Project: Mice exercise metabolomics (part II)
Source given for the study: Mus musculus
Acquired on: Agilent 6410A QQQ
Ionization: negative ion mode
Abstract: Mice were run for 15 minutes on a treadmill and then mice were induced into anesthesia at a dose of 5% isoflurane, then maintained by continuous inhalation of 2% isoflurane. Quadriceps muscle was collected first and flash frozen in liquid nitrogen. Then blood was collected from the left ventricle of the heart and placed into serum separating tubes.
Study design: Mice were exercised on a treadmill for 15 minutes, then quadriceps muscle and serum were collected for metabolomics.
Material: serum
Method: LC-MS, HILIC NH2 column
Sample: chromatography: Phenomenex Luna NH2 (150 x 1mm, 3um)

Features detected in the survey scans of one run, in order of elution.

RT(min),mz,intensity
11.00,92.929,2.1e3
11.00,150.888,1.2e3
11.01,129.093,9.9e2
11.03,705.991,8.9e2
11.03,268.803,8.2e2
11.05,208.071,1.2e3
11.08,230.989,1.1e3
11.10,325.023,1.5e3
11.11,234.924,1.3e3
11.11,168.839,1.0e3
11.13,334.150,8.3e2
11.16,364.889,6.8e2
11.18,130.994,9.0e2
11.20,276.051,9.6e2
11.21,199.168,7.2e2
11.23,230.986,8.9e2
11.23,199.171,8.7e2
11.23,268.900,6.8e2
11.25,193.057,1.2e3
11.25,195.035,8.9e2
11.26,268.800,8.1e2
11.28,227.201,8.4e2
11.30,417.068,7.7e2
11.30,314.908,7.5e2
11.30,330.973,7.2e2
11.30,134.973,6.8e2
11.31,135.972,7.8e2
11.31,196.905,7.8e2
11.33,209.935,1.7e3
11.33,150.887,1.2e3
11.33,330.921,1.1e3
11.33,214.915,9.9e2
11.35,136.893,1.4e3
11.35,201.803,7.1e2
11.36,94.926,1.5e3
11.36,417.071,9.8e2
11.36,487.286,8.3e2
11.38,116.967,1.3e3
11.40,250.980,9.4e2
11.41,136.933,9.3e2
11.41,314.904,8.9e2
11.41,195.031,7.5e2
11.45,180.994,7.4e2
11.46,193.057,1.5e3
11.46,339.032,1.1e3
11.46,174.957,1.1e3
11.46,311.910,6.8e2
11.48,152.939,1.3e3
11.50,168.837,8.7e2
11.50,280.983,8.3e2
11.53,194.908,2.0e3
11.53,129.095,8.5e2
11.56,193.055,1.2e3
11.56,250.983,1.1e3
11.60,345.091,1.6e3
11.60,170.834,1.2e3
11.60,235.184,7.8e2
11.61,316.063,8.4e2
11.63,233.925,1.6e3
11.63,347.097,9.2e2
11.65,271.160,7.7e2
11.66,285.101,2.1e3
11.66,280.985,6.8e2
11.68,263.055,1.5e3
11.70,195.035,9.4e2
11.71,287.911,1.1e3
11.71,262.062,7.3e2
11.75,331.101,7.6e2
11.76,388.136,7.2e2
11.80,174.832,7.2e2
11.81,176.046,1.2e3
11.81,159.845,9.6e2
11.81,174.954,9.1e2
11.81,341.032,9.1e2
11.81,515.279,8.4e2
11.83,234.924,1.5e3
11.83,230.990,7.5e2
11.86,312.911,1.6e3
11.86,327.018,9.6e2
11.86,201.800,7.4e2
11.88,170.834,1.2e3
11.88,211.933,9.0e2
11.88,161.842,8.9e2
11.91,271.162,9.0e2
11.91,364.890,7.7e2
11.93,287.912,1.1e3
11.93,227.203,8.9e2
11.93,316.065,7.6e2
11.93,271.090,7.1e2
11.95,317.093,6.8e2
11.96,339.036,1.5e3
11.96,150.887,7.1e2
11.98,248.048,2.0e3
11.98,199.173,8.5e2
12.00,487.283,1.1e3
12.00,132.872,8.4e2
12.00,329.093,7.8e2
12.01,59.019,2.1e3
12.01,194.910,1.5e3
12.01,230.992,8.2e2
12.01,347.095,7.8e2
12.01,180.998,7.6e2
12.03,92.933,1.2e3
12.03,193.059,1.2e3
12.03,152.887,9.1e2
12.03,121.034,8.8e2
12.05,160.847,2.2e3
12.05,250.988,1.3e3
12.05,168.843,8.4e2
12.06,285.103,1.4e3
12.06,327.017,9.7e2
12.06,130.996,7.0e2
12.11,94.929,9.1e2
12.13,168.839,9.8e2
12.13,230.986,8.0e2
12.15,143.109,1.6e3
12.15,195.037,1.2e3
12.15,287.915,9.5e2
12.16,250.046,9.3e2
12.16,255.825,8.3e2
12.16,341.033,8.2e2
12.16,180.994,7.4e2
12.18,276.051,1.2e3
12.18,129.096,7.5e2
12.18,174.835,7.1e2
12.20,271.161,9.5e2
12.20,173.959,7.9e2
12.20,214.920,7.0e2
12.21,271.158,1.0e3
12.23,388.131,8.3e2
12.25,263.053,1.3e3
12.25,195.035,1.0e3
12.25,164.837,9.2e2
12.26,136.892,1.4e3
12.26,417.077,7.5e2
12.28,256.238,1.3e3
12.28,347.089,9.5e2
12.28,336.900,9.3e2
12.28,332.083,7.9e2
12.28,292.891,7.0e2
12.30,263.058,9.9e2
12.30,176.984,9.6e2
12.30,262.063,7.0e2
12.31,258.921,2.1e3
12.31,317.096,8.9e2
12.33,171.140,1.5e3
12.33,470.257,1.0e3
12.33,329.093,7.2e2
12.35,161.843,1.0e3
12.35,489.275,8.0e2
12.36,59.016,2.0e3
12.36,250.984,1.5e3
12.40,164.840,1.0e3
12.40,388.136,7.6e2
12.43,170.836,1.3e3
12.43,316.066,1.2e3
12.43,250.042,7.7e2
12.43,152.941,6.8e2
12.45,193.060,1.1e3
12.45,317.100,8.3e2
12.46,161.846,1.1e3
12.46,208.071,9.8e2
12.46,288.073,9.7e2
12.46,277.053,9.2e2
12.46,255.826,7.5e2
12.48,330.081,1.2e3
12.48,180.991,7.0e2
12.50,331.106,1.2e3
12.50,195.034,1.1e3
12.50,214.916,7.8e2
12.53,364.888,1.2e3
12.53,235.183,1.0e3
12.53,129.093,9.3e2
12.53,290.908,7.1e2
12.53,635.360,6.8e2
12.55,209.067,7.8e2
12.55,116.964,7.2e2
12.55,289.909,6.8e2
12.56,327.023,1.3e3
12.56,288.069,9.6e2
12.56,341.037,9.2e2
12.56,317.093,7.5e2
12.58,345.091,1.8e3
12.58,168.836,7.9e2
12.58,173.958,6.9e2
12.60,170.834,1.5e3
12.61,193.055,1.4e3
12.63,334.144,8.1e2
12.63,199.173,7.5e2
12.63,121.031,7.4e2
12.63,174.834,7.3e2
12.68,132.870,1.2e3
12.70,248.043,1.8e3
12.70,364.893,1.0e3
12.73,176.047,1.2e3
12.75,314.907,9.2e2
12.76,255.824,7.3e2
12.76,313.914,7.3e2
12.78,330.920,1.2e3
12.78,329.092,8.7e2
12.80,327.020,1.4e3
12.81,339.036,1.7e3
12.83,312.910,1.7e3
12.83,250.983,1.3e3
12.83,316.061,1.1e3
12.83,212.932,1.0e3
12.83,276.050,9.9e2
12.83,347.092,9.8e2
12.83,503.278,8.5e2
12.85,209.937,2.0e3
12.86,161.844,1.3e3
12.86,263.056,1.1e3
12.86,331.107,1.1e3
12.86,501.268,7.7e2
12.86,208.073,7.3e2
12.88,193.058,9.5e2
12.88,331.102,9.5e2
12.88,230.988,8.2e2
12.88,214.919,8.0e2
12.90,159.846,1.2e3
12.90,168.839,1.1e3
12.90,334.147,9.6e2
12.90,271.160,8.5e2
12.91,132.873,6.8e2
12.93,248.045,1.6e3
12.93,326.026,1.0e3
12.93,330.975,7.1e2
12.95,195.905,6.9e2
12.96,256.239,1.0e3
12.96,327.015,9.2e2
12.98,136.893,1.6e3
12.98,330.920,1.3e3
12.98,212.929,9.8e2
12.98,332.921,6.8e2
13.00,250.980,1.2e3
13.00,289.911,9.1e2
13.00,515.279,7.3e2
13.01,310.904,9.8e2
13.01,313.908,6.8e2
13.03,214.915,1.1e3
13.03,227.203,7.4e2
13.05,177.036,7.8e2
13.06,336.898,1.4e3
13.08,250.983,1.5e3
13.08,212.935,9.5e2
13.10,261.059,2.1e3
13.10,195.035,1.3e3
13.10,489.280,9.3e2
13.11,290.906,1.2e3
13.11,276.054,7.6e2
13.13,263.053,8.8e2
13.13,271.159,8.3e2
13.13,201.803,7.6e2
13.13,515.286,7.4e2
13.13,250.042,7.0e2
13.15,285.100,1.2e3
13.15,208.073,7.4e2
13.16,661.373,6.8e2
13.18,341.032,9.1e2
13.18,486.250,7.2e2
13.21,470.259,9.0e2
13.21,806.989,7.1e2
13.21,270.897,7.1e2
13.21,177.032,7.0e2
13.25,330.919,1.3e3
13.25,330.081,8.6e2
13.25,198.955,7.0e2
13.28,327.019,1.2e3
13.28,347.095,6.9e2
13.30,193.055,8.9e2
13.30,276.053,7.9e2
13.31,470.254,8.2e2
13.33,172.834,1.3e3
13.33,170.837,1.2e3
13.35,336.900,1.7e3
13.35,199.173,8.1e2
13.35,208.072,7.6e2
13.36,173.960,1.1e3
13.36,270.901,7.9e2
13.36,227.206,7.0e2
13.38,270.941,8.2e2
13.38,209.067,8.1e2
13.38,257.822,8.1e2
13.40,289.909,1.3e3
13.40,159.847,1.3e3
13.43,327.022,1.1e3
13.43,314.909,9.0e2
13.45,470.256,8.9e2
13.46,209.070,7.3e2
13.48,255.822,7.8e2
13.48,311.909,7.7e2
13.48,235.185,6.8e2
13.48,284.272,6.8e2
13.50,489.283,8.9e2
13.50,332.916,7.1e2
13.50,806.983,6.9e2
13.51,288.071,8.1e2
13.51,208.075,7.8e2
13.53,271.159,7.7e2
13.53,280.987,6.9e2
13.55,250.981,1.0e3
13.55,270.898,8.1e2
13.56,212.931,1.2e3
13.58,257.819,7.5e2
13.60,211.934,1.0e3
13.60,270.939,9.5e2
13.61,330.971,7.0e2
13.63,261.056,1.4e3
13.63,164.838,1.1e3
13.63,720.062,9.8e2
13.65,327.015,1.2e3
13.66,576.031,1.0e3
13.66,176.051,9.1e2
13.68,256.238,9.6e2
13.70,227.204,7.5e2
13.71,489.275,9.6e2
13.71,195.905,7.5e2
13.71,270.900,7.4e2
13.73,248.048,1.1e3
13.73,285.101,1.0e3
13.78,209.936,2.2e3
13.78,129.094,8.5e2
13.78,470.252,8.2e2
13.80,121.031,8.6e2
13.80,274.880,8.4e2
13.81,268.903,1.6e3
13.81,132.870,1.0e3
13.81,176.048,1.0e3
13.81,235.924,8.1e2
13.81,968.003,7.3e2
13.81,263.056,7.3e2
13.83,297.824,8.5e2
13.85,159.850,1.0e3
13.86,290.909,1.3e3
13.86,470.258,7.7e2
13.88,272.887,1.2e3
13.88,141.019,8.5e2
13.88,198.956,7.0e2
13.88,253.017,7.0e2
13.90,115.079,1.3e3
13.90,199.171,8.7e2
13.91,289.912,1.2e3
13.93,136.938,1.6e3
13.93,211.931,9.1e2
13.93,662.104,8.9e2
13.95,635.358,1.1e3
13.96,312.909,2.1e3
13.96,327.020,9.5e2
13.96,195.038,8.2e2
13.98,214.917,1.4e3
13.98,161.844,1.1e3
13.98,285.102,9.7e2
14.00,168.839,8.9e2
14.03,366.888,1.4e3
14.03,327.023,9.2e2
14.03,345.093,7.6e2
14.06,211.934,1.2e3
14.08,157.125,2.0e3
14.08,250.981,9.5e2
14.08,274.884,6.8e2
14.10,310.905,1.6e3
14.13,172.837,1.2e3
14.13,212.938,9.0e2
14.13,332.920,6.8e2
14.15,366.893,1.3e3
14.15,880.020,8.5e2
14.15,271.161,7.3e2
14.15,470.260,6.9e2
14.16,115.080,1.4e3
14.16,132.873,1.1e3
14.18,174.959,1.3e3
14.18,136.896,1.2e3
14.18,257.827,8.5e2
14.18,257.931,6.9e2
14.20,339.037,1.2e3
14.20,255.826,1.1e3
14.20,297.827,9.7e2
14.21,312.912,2.1e3
14.21,274.057,1.1e3
14.25,332.914,6.8e2
14.26,201.804,8.0e2
14.26,257.928,7.0e2
14.28,268.905,1.7e3
14.30,250.986,1.1e3
14.30,164.839,1.0e3
14.30,219.850,8.4e2
14.30,198.960,7.0e2
14.30,259.926,6.9e2
14.31,248.047,9.6e2
14.31,345.092,8.1e2
14.31,195.906,6.8e2
14.33,168.841,8.3e2
14.35,274.054,1.1e3
14.35,211.933,8.7e2
14.36,161.846,1.7e3
14.36,366.891,1.5e3
14.38,487.284,1.9e3
14.38,170.835,1.1e3
14.38,255.822,1.0e3
14.38,235.185,7.2e2
